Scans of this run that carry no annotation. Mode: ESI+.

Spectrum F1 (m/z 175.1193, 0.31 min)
102.943 Th, 999 / 156.978 Th, 946 / 120.954 Th, 760 / 130.947 Th, 432 / 139.964 Th, 432 / 138.965 Th, 417 / 117.060 Th, 328 / 107.981 Th, 305 /
166.946 Th, 298 / 98.075 Th, 268 / 111.025 Th, 261 / 87.030 Th, 246 / 150.962 Th, 246 / 133.030 Th, 239 / 98.991 Th, 231 / 106.053 Th, 231 /
150.030 Th, 231 / 154.941 Th, 231 / 157.975 Th, 209 / 130.099 Th, 186 / 121.954 Th, 179 / 158.975 Th, 164

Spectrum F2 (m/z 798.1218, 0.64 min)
160.076 Th, 999 / 161.080 Th, 257 / 622.029 Th, 240 / 177.106 Th, 153 / 621.979 Th, 98 / 623.039 Th, 76 / 178.097 Th, 62 / 539.987 Th, 54 /
162.088 Th, 43 / 320.013 Th, 42 / 133.036 Th, 41 / 160.020 Th, 41 / 541.523 Th, 41 / 176.080 Th, 40 / 286.934 Th, 39 / 626.740 Th, 39 /
581.023 Th, 38 / 522.590 Th, 36 / 300.138 Th, 35 / 383.036 Th, 35 / 442.024 Th, 29 / 474.150 Th, 28

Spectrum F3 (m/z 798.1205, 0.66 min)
160.076 Th, 999 / 622.030 Th, 180 / 161.081 Th, 163 / 177.102 Th, 137 / 470.508 Th, 41 / 675.109 Th, 41 / 435.863 Th, 40 / 396.076 Th, 39 /
341.088 Th, 37 / 463.991 Th, 36 / 621.015 Th, 36 / 392.036 Th, 35 / 392.833 Th, 35 / 115.050 Th, 33 / 485.032 Th, 33 / 581.036 Th, 32 /
181.023 Th, 31 / 440.518 Th, 31 / 623.034 Th, 25 / 685.979 Th, 22

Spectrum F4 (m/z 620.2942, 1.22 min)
540.005 Th, 999 / 477.989 Th, 354 / 558.016 Th, 348 / 393.972 Th, 254 / 475.994 Th, 219 / 415.972 Th, 205 / 455.988 Th, 180 / 331.954 Th, 139 /
413.978 Th, 133 / 541.009 Th, 105 / 351.959 Th, 94 / 289.942 Th, 81 / 457.982 Th, 78 / 353.957 Th, 59 / 395.967 Th, 57 / 291.939 Th, 56 /
373.965 Th, 56 / 269.937 Th, 53 / 287.948 Th, 53 / 125.991 Th, 52 / 267.942 Th, 51 / 247.933 Th, 51

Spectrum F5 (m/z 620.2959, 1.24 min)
540.005 Th, 999 / 477.989 Th, 375 / 558.016 Th, 351 / 475.992 Th, 260 / 455.986 Th, 257 / 393.972 Th, 227 / 415.972 Th, 163 / 331.954 Th, 141 /
413.978 Th, 141 / 541.009 Th, 124 / 351.962 Th, 106 / 353.956 Th, 72 / 457.984 Th, 72 / 290.928 Th, 70 / 269.938 Th, 66 / 329.961 Th, 65 /
373.967 Th, 64 / 289.942 Th, 60 / 125.991 Th, 50 / 267.938 Th, 47 / 274.933 Th, 47 / 391.977 Th, 46

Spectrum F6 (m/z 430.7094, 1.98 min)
203.082 Th, 999 / 157.077 Th, 385 / 329.107 Th, 127 / 204.084 Th, 119 / 86.097 Th, 92 / 159.092 Th, 92 / 256.097 Th, 80 / 268.092 Th, 80 /
130.067 Th, 79 / 158.079 Th, 78 / 316.165 Th, 75 / 312.084 Th, 73 / 120.078 Th, 68 / 270.161 Th, 66 / 197.040 Th, 65 / 199.112 Th, 61 /
226.131 Th, 55 / 283.103 Th, 55 / 185.073 Th, 52 / 254.076 Th, 50 / 338.177 Th, 50 / 396.191 Th, 49

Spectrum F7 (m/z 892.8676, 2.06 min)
462.267 Th, 999 / 480.276 Th, 407 / 463.271 Th, 265 / 498.287 Th, 239 / 337.252 Th, 211 / 478.262 Th, 146 / 481.280 Th, 120 / 499.291 Th, 76 /
464.268 Th, 72 / 460.250 Th, 53 / 338.256 Th, 52 / 516.298 Th, 48 / 479.265 Th, 45 / 319.242 Th, 38 / 335.236 Th, 38 / 514.282 Th, 38 /
496.271 Th, 36 / 126.022 Th, 35 / 208.064 Th, 32 / 482.277 Th, 31 / 227.142 Th, 23 / 500.292 Th, 21

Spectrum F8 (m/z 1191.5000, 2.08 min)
462.267 Th, 999 / 480.277 Th, 636 / 498.288 Th, 630 / 463.270 Th, 258 / 481.279 Th, 187 / 499.290 Th, 166 / 516.297 Th, 119 / 1031.585 Th, 111 /
337.252 Th, 102 / 1013.577 Th, 100 / 464.267 Th, 83 / 1111.541 Th, 80 / 1014.579 Th, 79 / 1032.590 Th, 64 / 482.278 Th, 56 / 500.288 Th, 50 /
517.301 Th, 44 / 1112.547 Th, 44 / 1033.591 Th, 39 / 1015.580 Th, 38 / 338.255 Th, 33 / 1093.531 Th, 32

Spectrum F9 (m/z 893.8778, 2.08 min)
462.267 Th, 999 / 480.277 Th, 382 / 463.269 Th, 256 / 498.287 Th, 228 / 337.252 Th, 205 / 481.280 Th, 98 / 464.268 Th, 80 / 499.289 Th, 63 /
338.256 Th, 50 / 319.242 Th, 44 / 516.297 Th, 44 / 482.279 Th, 32 / 126.022 Th, 30 / 208.065 Th, 27 / 500.290 Th, 24 / 227.143 Th, 24 /
478.261 Th, 22 / 465.268 Th, 19 / 460.251 Th, 16 / 209.133 Th, 15 / 352.159 Th, 15 / 320.247 Th, 14

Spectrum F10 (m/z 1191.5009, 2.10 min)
462.267 Th, 999 / 480.277 Th, 799 / 498.288 Th, 779 / 463.270 Th, 331 / 481.280 Th, 268 / 499.290 Th, 211 / 516.298 Th, 161 / 1013.576 Th, 140 /
1031.587 Th, 120 / 337.253 Th, 116 / 1014.580 Th, 114 / 1111.543 Th, 97 / 464.267 Th, 97 / 1032.589 Th, 90 / 482.277 Th, 69 / 1112.544 Th, 67 /
517.300 Th, 51 / 500.289 Th, 47 / 1033.593 Th, 41 / 1015.580 Th, 37 / 1093.532 Th, 34 / 1113.544 Th, 33

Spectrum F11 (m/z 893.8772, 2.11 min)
462.267 Th, 999 / 480.277 Th, 392 / 463.271 Th, 256 / 498.288 Th, 254 / 337.252 Th, 228 / 481.278 Th, 132 / 464.268 Th, 82 / 499.289 Th, 73 /
338.256 Th, 64 / 319.241 Th, 61 / 516.298 Th, 49 / 482.277 Th, 44 / 126.022 Th, 42 / 478.260 Th, 37 / 208.065 Th, 29 / 227.142 Th, 26 /
500.292 Th, 25 / 460.253 Th, 18 / 465.269 Th, 16 / 159.118 Th, 16 / 352.160 Th, 14 / 420.222 Th, 14

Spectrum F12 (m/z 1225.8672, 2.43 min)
373.274 Th, 999 / 355.264 Th, 655 / 374.277 Th, 224 / 391.284 Th, 176 / 356.267 Th, 140 / 817.580 Th, 71 / 392.287 Th, 41 / 409.294 Th, 39 /
337.253 Th, 37 / 818.582 Th, 29 / 375.280 Th, 27 / 357.269 Th, 17 / 343.263 Th, 13 / 159.118 Th, 11 / 313.216 Th, 11 / 819.584 Th, 10

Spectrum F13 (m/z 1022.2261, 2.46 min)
373.273 Th, 999 / 355.264 Th, 952 / 374.276 Th, 302 / 356.266 Th, 203 / 391.282 Th, 138 / 337.251 Th, 127 / 392.286 Th, 70 / 480.282 Th, 67 /
462.264 Th, 54 / 375.277 Th, 49 / 498.288 Th, 48 / 338.257 Th, 40 / 159.120 Th, 39 / 393.290 Th, 31 / 327.272 Th, 30 / 199.150 Th, 28 /
357.269 Th, 27 / 818.587 Th, 26 / 319.240 Th, 24 / 343.263 Th, 24 / 613.281 Th, 24 / 817.584 Th, 23

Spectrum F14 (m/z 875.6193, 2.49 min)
413.302 Th, 999 / 355.263 Th, 761 / 431.313 Th, 610 / 373.271 Th, 485 / 432.319 Th, 392 / 395.294 Th, 321 / 414.306 Th, 278 / 411.288 Th, 258 /
353.247 Th, 198 / 337.251 Th, 180 / 137.062 Th, 165 / 429.301 Th, 158 / 371.260 Th, 148 / 255.214 Th, 136 / 253.199 Th, 131 / 271.203 Th, 123 /
430.307 Th, 118 / 356.265 Th, 113 / 374.282 Th, 106 / 401.304 Th, 103 / 327.238 Th, 101 / 415.314 Th, 100

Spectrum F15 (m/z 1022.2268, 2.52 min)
373.274 Th, 999 / 355.264 Th, 747 / 391.284 Th, 581 / 374.277 Th, 247 / 356.267 Th, 175 / 392.286 Th, 164 / 337.253 Th, 84 / 375.279 Th, 38 /
817.579 Th, 37 / 159.117 Th, 30 / 338.256 Th, 25 / 393.290 Th, 22 / 357.270 Th, 21 / 818.581 Th, 21 / 343.264 Th, 18 / 319.242 Th, 17 /
173.133 Th, 15 / 161.132 Th, 14 / 345.279 Th, 12 / 147.118 Th, 11

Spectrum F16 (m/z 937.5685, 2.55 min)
413.304 Th, 999 / 414.307 Th, 326 / 355.263 Th, 236 / 395.294 Th, 196 / 373.273 Th, 194 / 415.317 Th, 157 / 397.308 Th, 70 / 396.296 Th, 69 /
431.315 Th, 57 / 374.277 Th, 54 / 356.267 Th, 52 / 411.291 Th, 41 / 391.286 Th, 35 / 398.314 Th, 26 / 159.118 Th, 22 / 392.285 Th, 20 /
161.134 Th, 18 / 269.190 Th, 16 / 337.255 Th, 16 / 416.325 Th, 16 / 417.338 Th, 15 / 393.286 Th, 15

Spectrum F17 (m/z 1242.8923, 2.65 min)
431.276 Th, 999 / 373.273 Th, 918 / 429.262 Th, 691 / 430.262 Th, 489 / 426.322 Th, 419 / 374.278 Th, 310 / 432.281 Th, 305 / 389.268 Th, 302 /
355.259 Th, 249 / 630.894 Th, 245 / 449.285 Th, 241 / 391.287 Th, 240 / 631.400 Th, 205 / 390.272 Th, 176 / 630.402 Th, 154 / 407.280 Th, 148 /
353.246 Th, 139 / 835.510 Th, 134 / 632.403 Th, 119 / 424.302 Th, 117 / 138.054 Th, 115 / 447.271 Th, 108

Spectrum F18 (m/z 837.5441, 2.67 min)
431.277 Th, 999 / 429.261 Th, 622 / 432.278 Th, 246 / 430.265 Th, 184 / 355.262 Th, 153 / 373.271 Th, 96 / 374.274 Th, 54 / 447.272 Th, 52 /
391.290 Th, 51 / 356.265 Th, 51 / 433.282 Th, 51 / 449.286 Th, 51 / 429.190 Th, 43 / 392.284 Th, 40 / 426.319 Th, 37 / 427.260 Th, 34 /
632.411 Th, 34 / 427.314 Th, 31 / 353.247 Th, 30 / 633.410 Th, 30 / 389.267 Th, 27 / 337.261 Th, 27

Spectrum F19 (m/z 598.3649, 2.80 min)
180.103 Th, 999 / 181.106 Th, 230 / 303.171 Th, 143 / 304.172 Th, 64 / 345.176 Th, 47 / 305.182 Th, 38 / 182.108 Th, 38 / 124.075 Th, 31 /
471.271 Th, 22 / 470.266 Th, 22 / 346.183 Th, 19 / 166.086 Th, 19 / 126.090 Th, 18 / 138.089 Th, 13 / 120.081 Th, 13 / 464.281 Th, 11

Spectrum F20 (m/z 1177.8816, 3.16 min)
357.279 Th, 999 / 358.282 Th, 206 / 375.289 Th, 196 / 785.591 Th, 113 / 786.593 Th, 60 / 376.292 Th, 51 / 391.284 Th, 36 / 339.269 Th, 30 /
359.284 Th, 24 / 373.274 Th, 24 / 393.299 Th, 20 / 787.598 Th, 17 / 767.581 Th, 14 / 340.271 Th, 12 / 392.286 Th, 10

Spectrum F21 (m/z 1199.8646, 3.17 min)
415.283 Th, 999 / 416.286 Th, 239 / 413.266 Th, 169 / 807.572 Th, 127 / 433.293 Th, 85 / 808.576 Th, 72 / 414.270 Th, 46 / 417.288 Th, 30 /
434.295 Th, 29 / 809.578 Th, 18 / 805.556 Th, 15

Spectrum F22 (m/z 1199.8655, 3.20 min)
415.283 Th, 999 / 416.286 Th, 242 / 433.293 Th, 193 / 807.573 Th, 172 / 808.575 Th, 74 / 434.296 Th, 53 / 417.288 Th, 30 / 413.266 Th, 29 /
809.579 Th, 19

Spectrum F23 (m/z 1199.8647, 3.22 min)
415.283 Th, 999 / 416.286 Th, 216 / 433.293 Th, 186 / 807.573 Th, 156 / 808.575 Th, 69 / 434.296 Th, 50 / 413.266 Th, 38 / 417.288 Th, 36 /
809.579 Th, 21

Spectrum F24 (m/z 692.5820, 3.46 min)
282.279 Th, 999 / 283.282 Th, 223 / 252.268 Th, 111 / 300.288 Th, 107 / 264.268 Th, 40 / 253.271 Th, 39 / 211.208 Th, 32 / 301.294 Th, 27 /
435.314 Th, 23 / 121.101 Th, 22 / 135.120 Th, 22 / 97.105 Th, 19 / 265.262 Th, 18 / 300.233 Th, 18 / 280.261 Th, 16 / 81.082 Th, 16 /
234.143 Th, 16 / 357.278 Th, 15 / 518.314 Th, 15 / 93.072 Th, 15 / 207.212 Th, 15 / 258.017 Th, 15

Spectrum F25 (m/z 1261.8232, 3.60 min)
518.321 Th, 999 / 104.107 Th, 330 / 519.324 Th, 267 / 1013.651 Th, 265 / 459.248 Th, 226 / 1014.656 Th, 152 / 520.325 Th, 65 / 460.253 Th, 61 /
1015.664 Th, 52 / 510.357 Th, 43 / 184.073 Th, 41 / 496.339 Th, 40 / 1011.149 Th, 34 / 1013.549 Th, 29 / 763.486 Th, 29 / 1011.642 Th, 27 /
1010.645 Th, 25 / 599.436 Th, 24 / 497.343 Th, 19 / 511.357 Th, 19 / 461.253 Th, 18 / 198.091 Th, 17

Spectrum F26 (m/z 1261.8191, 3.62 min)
518.321 Th, 999 / 519.324 Th, 302 / 1013.649 Th, 262 / 459.247 Th, 191 / 104.106 Th, 165 / 1014.648 Th, 132 / 496.341 Th, 123 / 1015.655 Th, 79 /
520.330 Th, 74 / 184.073 Th, 57 / 599.441 Th, 56 / 1010.648 Th, 54 / 518.236 Th, 50 / 497.342 Th, 42 / 1014.576 Th, 42 / 460.253 Th, 36 /
105.112 Th, 36 / 459.161 Th, 35 / 86.098 Th, 32 / 498.362 Th, 32 / 1011.143 Th, 28 / 926.527 Th, 27

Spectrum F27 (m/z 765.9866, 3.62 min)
459.248 Th, 999 / 518.320 Th, 743 / 104.107 Th, 592 / 519.321 Th, 245 / 460.251 Th, 240 / 184.076 Th, 222 / 520.329 Th, 79 / 313.273 Th, 77 /
146.979 Th, 70 / 360.185 Th, 58 / 478.332 Th, 56 / 485.781 Th, 53 / 461.250 Th, 49 / 515.818 Th, 48 / 459.174 Th, 44 / 516.307 Th, 41 /
478.271 Th, 40 / 198.074 Th, 39 / 497.340 Th, 38 / 627.294 Th, 38 / 330.155 Th, 37 / 354.173 Th, 36

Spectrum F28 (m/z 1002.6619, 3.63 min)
496.338 Th, 999 / 518.322 Th, 928 / 104.107 Th, 553 / 519.323 Th, 444 / 184.075 Th, 443 / 459.247 Th, 361 / 497.343 Th, 206 / 518.247 Th, 123 /
478.329 Th, 118 / 991.661 Th, 110 / 992.658 Th, 88 / 460.250 Th, 82 / 498.342 Th, 73 / 520.329 Th, 61 / 461.257 Th, 55 / 460.169 Th, 53 /
445.263 Th, 50 / 599.427 Th, 50 / 284.151 Th, 46 / 479.341 Th, 46 / 1002.671 Th, 44 / 159.077 Th, 41

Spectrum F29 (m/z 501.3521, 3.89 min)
501.354 Th, 999 / 277.184 Th, 128 / 209.117 Th, 123 / 443.254 Th, 94 / 184.077 Th, 86 / 171.084 Th, 85 / 104.108 Th, 77 / 485.339 Th, 69 /
105.116 Th, 67 / 185.044 Th, 67 / 120.085 Th, 64 / 195.116 Th, 64 / 147.075 Th, 61 / 186.078 Th, 61 / 203.105 Th, 61 / 108.078 Th, 59 /
459.248 Th, 56 / 86.098 Th, 54 / 199.108 Th, 54 / 329.270 Th, 54 / 216.144 Th, 53 / 499.309 Th, 53

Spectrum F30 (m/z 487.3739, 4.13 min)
487.374 Th, 999 / 140.073 Th, 85 / 323.256 Th, 85 / 132.993 Th, 81 / 145.105 Th, 79 / 146.986 Th, 75 / 285.048 Th, 67 / 253.109 Th, 65 /
367.273 Th, 63 / 123.120 Th, 61 / 253.014 Th, 61 / 289.127 Th, 61 / 375.215 Th, 61 / 318.315 Th, 53 / 117.956 Th, 51 / 184.076 Th, 51 /
344.326 Th, 45 / 469.363 Th, 41 / 484.371 Th, 41 / 485.353 Th, 41

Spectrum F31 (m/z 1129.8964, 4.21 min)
359.294 Th, 999 / 360.298 Th, 292 / 341.283 Th, 172 / 209.155 Th, 68 / 323.274 Th, 60 / 195.139 Th, 50 / 245.226 Th, 47 / 223.170 Th, 46 /
169.121 Th, 42 / 263.199 Th, 42 / 149.134 Th, 41 / 249.185 Th, 39 / 163.150 Th, 36 / 361.301 Th, 34 / 342.286 Th, 34 / 177.165 Th, 32 /
205.195 Th, 29 / 189.165 Th, 29 / 237.187 Th, 28 / 135.117 Th, 28 / 167.107 Th, 27 / 181.125 Th, 26

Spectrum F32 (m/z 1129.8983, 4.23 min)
359.295 Th, 999 / 360.298 Th, 259 / 341.284 Th, 199 / 209.153 Th, 83 / 149.132 Th, 77 / 223.170 Th, 66 / 245.228 Th, 61 / 546.356 Th, 58 /
195.138 Th, 57 / 323.275 Th, 55 / 169.122 Th, 53 / 361.300 Th, 53 / 249.182 Th, 49 / 203.182 Th, 47 / 163.148 Th, 43 / 342.285 Th, 39 /
487.272 Th, 37 / 177.165 Th, 36 / 191.180 Th, 35 / 151.146 Th, 35 / 263.200 Th, 35 / 205.200 Th, 34

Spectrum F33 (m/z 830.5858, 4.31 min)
487.280 Th, 999 / 546.352 Th, 766 / 104.107 Th, 483 / 488.283 Th, 220 / 547.356 Th, 204 / 548.357 Th, 120 / 443.349 Th, 88 / 184.076 Th, 83 /
146.985 Th, 57 / 104.087 Th, 54 / 105.105 Th, 54 / 86.095 Th, 50 / 444.354 Th, 47 / 487.144 Th, 47 / 449.404 Th, 44 / 104.142 Th, 43 /
545.381 Th, 38 / 489.274 Th, 37 / 341.307 Th, 36 / 348.283 Th, 35 / 628.821 Th, 35 / 264.914 Th, 34

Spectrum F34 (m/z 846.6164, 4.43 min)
546.352 Th, 999 / 487.279 Th, 848 / 104.107 Th, 399 / 547.354 Th, 282 / 488.283 Th, 166 / 548.354 Th, 66 / 146.983 Th, 55 / 341.309 Th, 41 /
489.286 Th, 33 / 86.098 Th, 31 / 105.110 Th, 30 / 547.244 Th, 23 / 485.356 Th, 21 / 443.261 Th, 18 / 486.360 Th, 17 / 488.178 Th, 16 /
549.353 Th, 16 / 342.314 Th, 16 / 385.292 Th, 14 / 485.271 Th, 14 / 487.367 Th, 14 / 544.925 Th, 13

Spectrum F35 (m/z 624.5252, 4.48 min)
323.256 Th, 999 / 622.028 Th, 399 / 324.259 Th, 190 / 540.006 Th, 61 / 325.261 Th, 31 / 477.989 Th, 31 / 455.988 Th, 18 / 475.992 Th, 18 /
558.015 Th, 17 / 393.971 Th, 16 / 413.976 Th, 12

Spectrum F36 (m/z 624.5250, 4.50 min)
622.029 Th, 999 / 323.256 Th, 936 / 324.258 Th, 196 / 540.006 Th, 136 / 477.988 Th, 57 / 455.988 Th, 53 / 558.015 Th, 43 / 541.012 Th, 40 /
475.992 Th, 34 / 393.972 Th, 33 / 325.258 Th, 24 / 415.975 Th, 23 / 413.976 Th, 21 / 289.942 Th, 19 / 373.963 Th, 17 / 125.991 Th, 14 /
331.954 Th, 14 / 351.960 Th, 14 / 333.952 Th, 12 / 457.985 Th, 12 / 559.018 Th, 11 / 353.956 Th, 10

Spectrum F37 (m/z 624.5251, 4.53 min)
622.029 Th, 999 / 323.256 Th, 393 / 540.007 Th, 154 / 324.260 Th, 85 / 477.989 Th, 67 / 558.019 Th, 58 / 393.971 Th, 57 / 455.989 Th, 45 /
413.978 Th, 36 / 475.994 Th, 34 / 331.955 Th, 32 / 415.972 Th, 28 / 541.006 Th, 26 / 457.983 Th, 23 / 329.957 Th, 15 / 289.944 Th, 14 /
325.265 Th, 13 / 245.939 Th, 13 / 269.937 Th, 13 / 373.963 Th, 12 / 353.956 Th, 12 / 351.961 Th, 11

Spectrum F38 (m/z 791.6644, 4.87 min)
184.074 Th, 999 / 425.337 Th, 369 / 407.329 Th, 365 / 185.079 Th, 200 / 408.329 Th, 121 / 426.344 Th, 117 / 409.328 Th, 70 / 124.999 Th, 52 /
449.360 Th, 52 / 425.276 Th, 42 / 106.104 Th, 40 / 265.229 Th, 39 / 300.040 Th, 39 / 162.083 Th, 37 / 334.250 Th, 37 / 467.359 Th, 37 /
597.269 Th, 36 / 606.507 Th, 36 / 788.630 Th, 36 / 223.093 Th, 35 / 250.139 Th, 35 / 282.283 Th, 35

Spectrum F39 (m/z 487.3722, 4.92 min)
487.373 Th, 999 / 485.364 Th, 120 / 375.713 Th, 56 / 158.087 Th, 51 / 147.044 Th, 50 / 368.923 Th, 50 / 159.095 Th, 49 / 216.027 Th, 49 /
197.079 Th, 46 / 139.061 Th, 44 / 337.264 Th, 44 / 405.164 Th, 44 / 165.060 Th, 43 / 116.065 Th, 42 / 484.331 Th, 42 / 424.384 Th, 40 /
283.266 Th, 36 / 453.318 Th, 36 / 305.152 Th, 33 / 485.272 Th, 28

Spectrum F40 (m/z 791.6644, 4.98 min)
184.075 Th, 999 / 425.340 Th, 454 / 407.328 Th, 405 / 185.076 Th, 175 / 408.333 Th, 164 / 426.338 Th, 153 / 125.000 Th, 58 / 409.347 Th, 54 /
788.598 Th, 51 / 403.274 Th, 48 / 789.615 Th, 48 / 388.932 Th, 45 / 198.968 Th, 43 / 426.251 Th, 43 / 448.355 Th, 42 / 418.907 Th, 40 /
609.203 Th, 39 / 379.218 Th, 38 / 414.322 Th, 38 / 520.262 Th, 38 / 148.121 Th, 37 / 204.085 Th, 35

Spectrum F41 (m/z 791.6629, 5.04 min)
184.074 Th, 999 / 407.328 Th, 409 / 425.339 Th, 300 / 426.344 Th, 159 / 408.334 Th, 155 / 125.002 Th, 119 / 185.077 Th, 99 / 427.342 Th, 85 /
409.337 Th, 70 / 406.288 Th, 66 / 186.080 Th, 58 / 425.266 Th, 54 / 292.105 Th, 39 / 166.072 Th, 38 / 789.611 Th, 38 / 146.983 Th, 35 /
86.092 Th, 32 / 175.149 Th, 31 / 407.384 Th, 31 / 789.492 Th, 31 / 163.977 Th, 30 / 669.353 Th, 30

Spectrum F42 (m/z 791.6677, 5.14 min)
184.074 Th, 999 / 407.328 Th, 350 / 425.335 Th, 304 / 408.332 Th, 145 / 426.340 Th, 109 / 185.077 Th, 107 / 735.495 Th, 50 / 113.100 Th, 41 /
157.112 Th, 41 / 85.063 Th, 40 / 789.698 Th, 39 / 139.113 Th, 34 / 86.095 Th, 32 / 289.215 Th, 32 / 432.291 Th, 32 / 438.299 Th, 32 /
310.310 Th, 31 / 361.272 Th, 31 / 183.941 Th, 30 / 187.079 Th, 30 / 552.243 Th, 30 / 415.279 Th, 29

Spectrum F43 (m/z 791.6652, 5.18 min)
184.073 Th, 999 / 425.339 Th, 278 / 407.328 Th, 266 / 185.076 Th, 115 / 408.334 Th, 92 / 86.100 Th, 66 / 426.345 Th, 63 / 125.001 Th, 58 /
111.120 Th, 38 / 354.180 Th, 35 / 116.933 Th, 33 / 127.049 Th, 31 / 138.061 Th, 31 / 146.981 Th, 30 / 377.259 Th, 30 / 125.996 Th, 29 /
362.162 Th, 29 / 517.346 Th, 28 / 157.119 Th, 27 / 347.284 Th, 26 / 430.302 Th, 26 / 462.260 Th, 26

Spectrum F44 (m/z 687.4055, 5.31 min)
184.074 Th, 999 / 469.362 Th, 293 / 470.367 Th, 136 / 181.011 Th, 84 / 687.398 Th, 77 / 622.027 Th, 57 / 166.092 Th, 53 / 125.001 Th, 45 /
185.076 Th, 45 / 282.283 Th, 42 / 98.987 Th, 41 / 271.217 Th, 41 / 684.471 Th, 41 / 264.261 Th, 40 / 104.114 Th, 38 / 471.321 Th, 38 /
548.534 Th, 38 / 255.048 Th, 37 / 471.383 Th, 37 / 666.636 Th, 37 / 488.306 Th, 35 / 244.092 Th, 34

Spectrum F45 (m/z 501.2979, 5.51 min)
501.296 Th, 999 / 197.082 Th, 127 / 83.087 Th, 65 / 219.111 Th, 62 / 157.102 Th, 57 / 117.067 Th, 56 / 160.046 Th, 55 / 107.085 Th, 53 /
135.112 Th, 53 / 85.009 Th, 52 / 123.118 Th, 50 / 152.110 Th, 50 / 197.065 Th, 50 / 233.132 Th, 50 / 239.154 Th, 50 / 319.272 Th, 49 /
443.257 Th, 49 / 104.104 Th, 47 / 140.068 Th, 46 / 173.094 Th, 46 / 201.177 Th, 46 / 233.084 Th, 46

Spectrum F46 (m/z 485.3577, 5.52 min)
485.361 Th, 999 / 321.277 Th, 204 / 482.361 Th, 119 / 483.345 Th, 115 / 166.092 Th, 105 / 81.070 Th, 99 / 197.078 Th, 99 / 149.107 Th, 87 /
130.070 Th, 85 / 218.163 Th, 85 / 205.085 Th, 82 / 163.119 Th, 80 / 201.101 Th, 80 / 260.104 Th, 80 / 137.052 Th, 76 / 151.074 Th, 76 /
172.082 Th, 76 / 184.070 Th, 76 / 323.281 Th, 76 / 118.075 Th, 73 / 167.100 Th, 73 / 208.073 Th, 73

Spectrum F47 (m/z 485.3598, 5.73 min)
485.356 Th, 999 / 483.381 Th, 120 / 321.279 Th, 59 / 322.283 Th, 48 / 397.453 Th, 30 / 366.194 Th, 28 / 225.168 Th, 24 / 262.189 Th, 24 /
171.117 Th, 23 / 193.069 Th, 23 / 320.252 Th, 23 / 341.305 Th, 19 / 264.272 Th, 15

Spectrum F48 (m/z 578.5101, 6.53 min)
578.506 Th, 999 / 576.484 Th, 124 / 141.093 Th, 67 / 165.093 Th, 66 / 561.236 Th, 55 / 133.073 Th, 53 / 437.372 Th, 53 / 86.085 Th, 52 /
264.271 Th, 52 / 125.098 Th, 50 / 282.280 Th, 45

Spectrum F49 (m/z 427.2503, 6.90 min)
165.092 Th, 999 / 247.014 Th, 551 / 232.998 Th, 382 / 427.250 Th, 371 / 197.013 Th, 352 / 213.008 Th, 306 / 229.002 Th, 270 / 179.003 Th, 256 /
214.986 Th, 252 / 217.002 Th, 212 / 248.013 Th, 200 / 163.113 Th, 181 / 281.069 Th, 177 / 194.995 Th, 174 / 205.122 Th, 172 / 177.092 Th, 170 /
231.017 Th, 166 / 265.074 Th, 158 / 198.994 Th, 152 / 180.981 Th, 128 / 248.993 Th, 126 / 234.995 Th, 116

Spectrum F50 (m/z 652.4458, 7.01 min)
218.154 Th, 999 / 435.301 Th, 834 / 264.268 Th, 254 / 436.304 Th, 218 / 219.153 Th, 125 / 184.073 Th, 118 / 265.269 Th, 113 / 282.281 Th, 111 /
437.306 Th, 97 / 283.281 Th, 84 / 224.234 Th, 71 / 632.638 Th, 64 / 369.391 Th, 62 / 193.194 Th, 60 / 543.337 Th, 59 / 149.136 Th, 57 /
436.228 Th, 57 / 218.118 Th, 56 / 175.096 Th, 54 / 409.368 Th, 54 / 526.345 Th, 54 / 133.087 Th, 52

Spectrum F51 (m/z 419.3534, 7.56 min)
153.056 Th, 999 / 141.059 Th, 120 / 154.062 Th, 114 / 125.063 Th, 69 / 154.029 Th, 67 / 417.384 Th, 63 / 100.048 Th, 59 / 141.098 Th, 59 /
169.088 Th, 59

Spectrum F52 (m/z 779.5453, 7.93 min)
184.074 Th, 999 / 146.983 Th, 595 / 599.500 Th, 268 / 723.491 Th, 196 / 577.520 Th, 154 / 600.512 Th, 118 / 185.077 Th, 115 / 578.518 Th, 85 /
125.001 Th, 70 / 779.538 Th, 59 / 719.467 Th, 58 / 87.047 Th, 55 / 577.396 Th, 55 / 595.474 Th, 54 / 299.261 Th, 50 / 574.486 Th, 50 /
597.467 Th, 48 / 95.089 Th, 47 / 96.090 Th, 47 / 117.091 Th, 45 / 239.238 Th, 45 / 385.249 Th, 44

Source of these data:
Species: Mus musculus
Mass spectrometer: impact
Run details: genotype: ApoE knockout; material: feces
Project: ApoE-Knockout Mice Hypoxia Antibiotics
